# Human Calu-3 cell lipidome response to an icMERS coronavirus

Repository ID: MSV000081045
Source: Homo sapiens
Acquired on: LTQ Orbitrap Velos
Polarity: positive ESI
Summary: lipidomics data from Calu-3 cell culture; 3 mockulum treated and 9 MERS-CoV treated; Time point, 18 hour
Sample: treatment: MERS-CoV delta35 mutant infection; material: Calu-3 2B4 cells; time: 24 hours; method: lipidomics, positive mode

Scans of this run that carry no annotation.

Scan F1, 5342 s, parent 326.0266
223.9785 8
224.9792 33
266.0062 41
266.9897 100

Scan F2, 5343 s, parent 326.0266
139.0928 6
143.9877 6
152.9793 6
153.9719 5
183.1800 6
193.0942 6
195.1472 5
211.2157 7
223.0840 5
237.1989 5
238.1924 5
243.9972 6
248.0841 6
251.1798 7
264.3031 10
265.3038 20
266.0286 76
267.1749 28
268.1553 15
279.3151 7
280.3477 5
283.0426 5
284.1331 7
289.2773 12
290.1494 6
307.2464 100
308.2056 67
309.2342 15

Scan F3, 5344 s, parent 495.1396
259.0652 100
327.0786 13
383.1413 43
439.2036 64

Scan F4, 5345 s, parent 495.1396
259.0434 100
383.2602 4
413.2782 7
435.3717 7
437.3865 5
439.2409 83
476.5107 11
477.4365 21

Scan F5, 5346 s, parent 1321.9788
639.4791 16
910.9113 16
972.0481 23
1037.8884 15
1082.1393 41
1092.3015 19
1121.9612 24
1137.4220 14
1150.0564 18
1164.7561 24
1170.1689 19
1177.1686 15
1186.4728 15
1208.4539 18
1210.5670 16
1220.6396 23
1230.8077 16
1233.2764 34
1250.8270 17
1261.7787 35
1262.4901 39
1263.6714 40
1276.6458 23
1279.3010 14
1286.4219 19
1288.7262 17
1303.6230 37
1304.4041 100

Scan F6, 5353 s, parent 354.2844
103.0365 100
175.0880 42
294.2646 6
295.2111 4
336.3069 20
337.3752 20

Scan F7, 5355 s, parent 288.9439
104.9923 100
106.0862 34
144.9406 3
172.9719 20
174.9146 11
227.2008 12
229.0347 7

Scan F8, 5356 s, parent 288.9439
88.0509 16
104.8846 71
105.9828 100
161.1245 3
163.1483 5
167.0333 6
189.0280 3
193.2217 3
201.1084 6
203.1476 5
212.0864 4
215.0677 4
227.2863 30
228.1875 20
229.0534 24
230.0829 6
231.0295 17
243.2801 8
246.0284 4
247.0653 9
253.2076 7
261.0323 4
270.3241 30
271.2335 43
272.2085 15

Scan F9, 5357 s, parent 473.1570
103.0752 12
104.9923 17
116.9676 6
195.0364 69
237.0833 42
267.1185 5
296.9438 5
319.1949 3
320.9687 4
361.1566 35
417.2198 100

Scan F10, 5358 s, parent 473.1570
195.1223 7
237.0690 100
259.1560 4
291.1254 4
343.2363 3
388.2262 3
391.1713 7
411.4640 3
413.2772 10
414.3586 4
415.2821 9
417.2696 78
437.4838 8
454.4173 12
455.5311 25
456.4924 7

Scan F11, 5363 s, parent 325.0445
153.1131 5
155.1552 4
165.1486 5
179.0210 7
181.0142 9
193.0110 10
195.1450 6
197.1330 4
205.2137 4
213.1614 4
233.1775 7
235.2970 4
243.0433 7
247.2870 4
250.2725 4
251.1302 9
263.3147 4
265.0950 39
266.1495 14
267.1903 19
279.2532 8
280.3246 6
283.2437 9
288.3200 5
289.2783 9
306.2938 33
307.3101 100
308.2766 16

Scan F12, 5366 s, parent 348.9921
123.1049 4
163.0495 4
166.9668 4
177.1907 4
193.1402 4
195.1609 6
203.0402 5
233.2663 9
235.1643 8
261.0514 7
266.9150 25
273.0056 5
275.0796 9
286.0909 7
289.2239 16
291.0805 21
292.2309 4
304.2534 5
305.2603 8
307.0446 19
312.1883 6
313.2138 9
321.3787 5
330.3848 10
331.3284 100
332.2510 17
340.1193 8
340.9297 4

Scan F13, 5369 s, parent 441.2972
185.1790 10
197.1350 10
253.2268 15
259.1163 31
269.2686 18
283.1500 12
293.3083 18
301.2564 13
309.2294 24
311.2798 15
313.2704 10
315.2193 53
325.1432 11
343.2989 10
353.1842 17
356.2131 10
359.1839 33
363.3893 10
367.2901 27
381.2726 87
382.2769 18
383.2659 32
385.3881 10
399.3209 14
422.6803 21
423.4023 100
424.4360 36
432.7549 10

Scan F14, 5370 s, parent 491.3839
239.1267 6
258.9986 6
319.2745 6
329.2143 6
351.2899 6
373.3878 9
385.0868 7
389.3687 6
403.4065 8
405.4650 5
406.2152 5
407.1532 7
409.0777 31
429.4608 11
431.2489 50
432.2853 12
433.2143 28
434.3596 6
447.4332 7
448.1100 5
449.3847 11
450.1098 6
455.4561 13
472.5072 7
473.4470 100
474.3557 35
475.4849 6
483.3453 15

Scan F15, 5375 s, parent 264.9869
221.9926 5
222.9770 100
223.9785 26
241.9879 3
247.2429 6
264.9871 77

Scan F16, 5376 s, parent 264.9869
95.0750 4
96.9942 5
109.0554 4
111.1223 4
121.1258 3
125.0590 5
135.0540 9
137.1465 7
139.0303 3
151.1025 3
163.1197 10
165.1895 6
177.0052 6
187.0330 3
195.0407 4
204.1508 6
205.0974 18
207.1163 13
208.9077 6
219.1533 5
220.8433 5
222.0633 6
223.0888 6
229.1522 5
246.2278 17
247.1531 100

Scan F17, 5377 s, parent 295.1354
109.1182 4
123.0473 11
125.0899 5
135.1087 5
137.0245 7
149.0964 4
151.1171 4
157.0320 4
165.1177 6
167.1594 4
177.0889 5
178.9990 13
207.1736 6
221.2221 7
222.2050 4
223.1979 3
235.1706 30
236.0050 4
237.0270 41
239.2289 8
249.2105 8
253.1265 10
257.9272 4
259.2286 12
267.1892 5
276.2991 9
277.2196 100
278.2645 19

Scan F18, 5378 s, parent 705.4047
184.0735 28
259.0651 100
327.0811 4
453.2187 11
469.3285 24
579.3596 8

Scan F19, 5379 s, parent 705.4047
259.0455 56
453.3043 4
469.4185 100
559.5241 3
564.6724 3
579.5451 23
617.6177 4
620.5295 5
623.4045 7
631.1718 4
645.4557 13
646.4692 3
647.4360 7
669.6873 4
686.7595 12
687.6633 26
688.7114 6

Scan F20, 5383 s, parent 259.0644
123.0180 4
134.9860 3
137.0112 5
143.1813 8
155.0102 9
156.9191 34
165.0587 5
171.2102 3
175.1728 4
177.0941 16
185.0717 7
198.1263 21
199.1260 29
201.2130 7
211.1377 7
213.1620 18
217.0654 100
223.2544 6
231.2662 5
237.1983 8
240.2938 18
241.1439 73
242.1284 15

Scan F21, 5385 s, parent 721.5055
184.0841 12
464.5256 10
469.4333 12
475.4854 9
483.3925 10
485.3855 12
489.6539 8
587.5999 8
594.4804 9
597.7375 8
636.4313 17
637.3029 10
639.2873 21
647.5638 11
659.7717 9
660.9968 26
661.7628 34
662.6910 21
663.5848 29
665.5572 9
677.5583 17
678.6942 10
679.6995 9
680.5887 10
685.7343 18
702.8025 54
703.7014 100
704.7842 21

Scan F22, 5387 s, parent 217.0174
115.0308 6
121.1337 4
129.1508 3
134.9162 4
155.0995 18
157.0417 100
158.0371 4
173.1183 23
175.1759 11
176.0701 8
189.1307 5
198.2023 7
199.1970 28

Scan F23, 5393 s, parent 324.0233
179.0275 5
222.9772 20
239.0005 10
264.0038 44
264.9876 100

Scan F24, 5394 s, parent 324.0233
123.0768 9
137.0963 7
151.0681 8
179.0001 16
179.8077 7
204.0855 7
208.0393 6
209.0640 10
222.9917 10
225.1430 6
235.1733 12
236.2357 8
239.0013 28
249.0620 6
261.1508 12
263.1165 29
264.0211 48
265.0117 31
266.0801 13
267.0719 12
268.2336 8
278.2411 8
279.1743 13
280.9572 8
282.2028 7
305.3096 93
306.1883 100
307.1149 13

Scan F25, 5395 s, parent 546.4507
291.3044 3
383.1733 3
419.2930 3
425.4568 3
427.3980 3
446.4760 3
447.4685 23
458.5542 5
460.9641 7
462.2986 5
464.4727 4
472.4341 7
483.2845 4
484.6602 4
486.3669 20
487.4030 8
488.3873 11
489.2645 6
502.2198 6
511.4351 5
527.6911 12
528.5189 43
529.4450 100

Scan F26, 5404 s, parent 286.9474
104.9433 100
109.0978 3
155.1338 3
169.0906 3
198.1375 4
205.0175 14
211.2462 3
212.1794 4
213.2335 7
225.0894 3
226.2356 4
227.0812 8
228.0144 4
229.0785 18
231.1838 3
241.1250 4
243.1477 4
244.0997 11
245.1933 6
251.2223 7
268.1743 24
269.2274 30
270.3274 12
